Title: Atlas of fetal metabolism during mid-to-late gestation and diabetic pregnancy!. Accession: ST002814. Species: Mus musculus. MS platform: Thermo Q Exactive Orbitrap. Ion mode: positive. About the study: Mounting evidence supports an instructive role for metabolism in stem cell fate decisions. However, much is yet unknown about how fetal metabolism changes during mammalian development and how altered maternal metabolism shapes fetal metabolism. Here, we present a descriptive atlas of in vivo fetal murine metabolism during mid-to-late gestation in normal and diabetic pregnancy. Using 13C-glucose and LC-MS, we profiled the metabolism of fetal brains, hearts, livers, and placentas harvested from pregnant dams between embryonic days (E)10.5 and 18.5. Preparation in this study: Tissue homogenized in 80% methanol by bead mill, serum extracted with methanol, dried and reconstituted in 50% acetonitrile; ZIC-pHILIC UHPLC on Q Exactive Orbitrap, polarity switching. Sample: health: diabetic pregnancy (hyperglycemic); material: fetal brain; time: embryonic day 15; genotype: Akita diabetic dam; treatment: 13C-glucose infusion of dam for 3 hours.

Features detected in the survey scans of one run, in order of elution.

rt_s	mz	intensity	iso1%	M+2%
580	207.005	2.7e4	-	-
580	246.036	2.6e4	-	-
580	790.001	2.4e4	-	-
580	245.032	2.3e4	-	-
580	472.123	2.2e4	-	-
580	545.947	2.2e4	-	-
580	127.039	2.1e4	-	-
580	338.040	2.1e4	-	-
580	249.046	1.9e4	-	-
580	364.099	1.9e4	-	-
580	199.032	1.8e4	-	-
580	772.040	1.7e4	-	-
580	827.752	1.7e4	-	-
580	590.985	1.6e4	-	-
580	649.929	1.5e4	-	-
580	158.096	1.2e4	-	-
580	214.056	9.5e3	-	-
584	212.126	1.8e5	-	-
584	277.102	1.6e5	17	-
584	709.932	1.4e5	-	-
584	283.018	1.1e5	18	-
584	710.504	4.5e4	-	-
584	276.194	4.4e4	-	-
584	462.192	4.0e4	-	-
584	262.138	3.7e4	-	-
584	484.274	3.1e4	-	-
584	145.097	2.7e4	-	-
584	372.543	2.6e4	-	-
584	286.028	1.8e4	-	-
584	402.054	1.5e4	-	-
584	165.067	1.4e4	-	-
584	226.106	1.3e4	-	-
584	218.138	9.9e3	-	-
584	187.096	9.3e3	-	-
587	709.789	1.1e5	-	-
587	290.144	8.5e4	-	-
587	744.079	6.7e4	-	-
587	621.817	3.8e4	-	-
587	175.118	2.4e4	-	-
587	175.205	1.4e4	-	-
587	567.929	1.3e4	-	-
590	276.154	1.1e5	-	-
590	304.160	8.7e4	21	-
590	265.055	5.7e4	-	-
590	709.645	4.7e4	45	-
590	386.230	4.0e4	-	-
590	221.148	3.5e4	-	-
590	409.066	2.8e4	-	-
590	176.140	1.6e4	-	-
590	360.148	1.2e4	-	-
590	157.122	1.0e4	-	-
593	336.138	2.0e5	12	-
593	488.162	1.3e5	22	-
593	263.086	9.7e4	-	-
593	305.151	8.1e4	-	-
593	812.090	7.2e4	-	-
593	304.956	6.4e4	-	-
593	424.154	6.1e4	-	-
593	158.044	4.6e4	-	-
593	394.144	3.9e4	-	-
593	834.063	3.9e4	-	-
593	305.241	3.3e4	-	-
593	655.167	3.1e4	-	-
593	452.149	2.9e4	-	-
593	565.125	2.5e4	-	-
593	206.054	2.2e4	-	-
593	587.108	2.1e4	-	-
593	318.048	2.0e4	-	-
593	719.088	2.0e4	-	-
593	993.703	1.9e4	-	-
593	245.077	1.8e4	-	-
593	300.037	1.6e4	-	-
593	212.148	1.6e4	-	-
593	117.066	1.4e4	-	-
593	217.081	1.3e4	-	-
593	351.067	1.3e4	-	-
593	139.050	1.1e4	-	-
593	374.154	1.1e4	-	-
596	287.086	1.5e5	11	-
596	350.154	1.4e5	-	-
596	516.183	1.3e5	21	-
596	647.141	1.3e5	26	-
596	626.212	1.3e5	-	-
596	212.011	1.2e5	-	-
596	621.567	9.8e4	-	-
596	322.123	8.9e4	-	-
596	547.162	5.8e4	-	-
596	446.115	5.6e4	-	-
596	142.948	3.2e4	-	-
596	447.036	2.8e4	-	-
596	269.076	2.7e4	-	-
596	76.273	2.4e4	-	-
596	241.081	2.3e4	-	-
596	460.165	1.8e4	-	-
596	190.010	1.5e4	-	-
596	118.072	1.1e4	-	-
600	404.023	1.2e5	-	-
600	192.049	1.0e5	-	-
600	104.107	9.2e4	-	-
600	332.036	7.0e4	-	-
600	349.061	6.6e4	-	-
600	187.000	6.5e4	-	-
600	305.158	4.2e4	-	-
600	554.140	4.2e4	-	-
600	204.026	3.7e4	-	-
600	290.097	3.4e4	-	-
600	203.006	2.1e4	-	-
600	288.977	1.2e4	-	-
603	366.149	1.3e5	-	-
603	214.010	8.7e4	-	-
603	231.037	8.7e4	-	-
603	917.246	4.5e4	-	-
603	340.079	3.7e4	-	-
603	116.034	3.3e4	-	-
603	827.920	3.2e4	136	-
603	395.085	1.5e4	-	-
603	156.025	9.9e3	-	-
606	250.050	1.3e5	-	-
606	238.037	1.3e5	-	-
606	400.242	9.2e4	-	-
606	291.081	7.2e4	-	-
606	621.692	7.1e4	-	-
606	399.143	4.1e4	-	-
606	74.097	4.1e4	-	-
606	313.063	3.1e4	-	-
606	828.421	2.9e4	-	-
606	176.091	2.9e4	-	-
606	326.055	2.6e4	-	-
606	754.174	1.9e4	-	-
606	877.638	1.7e4	-	-
606	189.148	1.3e4	-	-
606	200.183	1.1e4	-	-
606	277.198	9.4e3	-	-
609	669.076	2.0e5	43	51
609	919.231	1.4e5	81	-
609	212.178	8.4e4	-	-
609	930.221	7.9e4	80	-
609	651.109	6.7e4	-	-
609	147.112	6.1e4	-	-
609	484.115	4.8e4	-	-
609	320.108	3.7e4	-	-
609	153.287	3.6e4	-	-
609	89.108	2.9e4	-	-
609	146.165	2.2e4	-	-
609	84.044	2.0e4	-	-
609	212.119	1.9e4	-	-
609	227.211	1.5e4	-	-
609	624.643	1.4e4	-	-
609	370.232	1.3e4	-	-
609	350.227	1.3e4	-	-
609	238.154	1.0e4	-	-
609	81.045	1.0e4	-	-
612	537.097	1.3e5	48	-
612	828.086	5.4e4	-	-
612	307.142	5.0e4	-	-
612	824.243	4.9e4	43	-
612	968.219	3.8e4	100	-
612	160.096	3.4e4	-	-
612	235.116	3.3e4	-	-
612	142.086	3.1e4	-	-
612	203.183	2.6e4	-	-
612	979.208	2.4e4	-	-
612	284.052	2.1e4	-	-
612	171.137	2.0e4	-	-
612	941.711	1.9e4	-	-
612	691.132	1.7e4	-	-
612	653.108	1.6e4	-	-
612	439.209	1.6e4	-	-
612	282.220	1.4e4	-	-
616	212.128	1.6e5	-	-
616	355.017	1.4e5	-	-
616	277.102	1.1e5	-	-
616	188.115	9.5e4	-	-
616	590.087	7.1e4	23	-
616	372.044	6.6e4	-	-
616	382.199	5.3e4	-	-
616	556.135	4.9e4	-	-
616	746.095	4.8e4	-	-
616	657.120	4.2e4	-	-
616	212.138	3.2e4	-	-
616	632.130	2.1e4	58	-
616	376.999	1.5e4	-	-
616	218.149	1.4e4	-	-
619	104.079	1.4e5	-	-
619	612.125	1.2e5	-	-
619	104.118	1.2e5	-	-
619	104.096	1.1e5	-	-
619	301.151	6.7e4	-	-
619	375.222	5.4e4	-	-
619	388.108	3.8e4	-	-
619	204.147	3.1e4	-	-
619	104.121	2.9e4	-	-
619	474.173	2.7e4	-	-
619	300.190	1.8e4	-	-
619	749.076	1.6e4	-	-
619	306.092	1.4e4	-	-
619	212.049	1.3e4	-	-
619	95.061	1.2e4	-	-
622	104.097	1.4e5	-	-
622	104.111	1.3e5	-	-
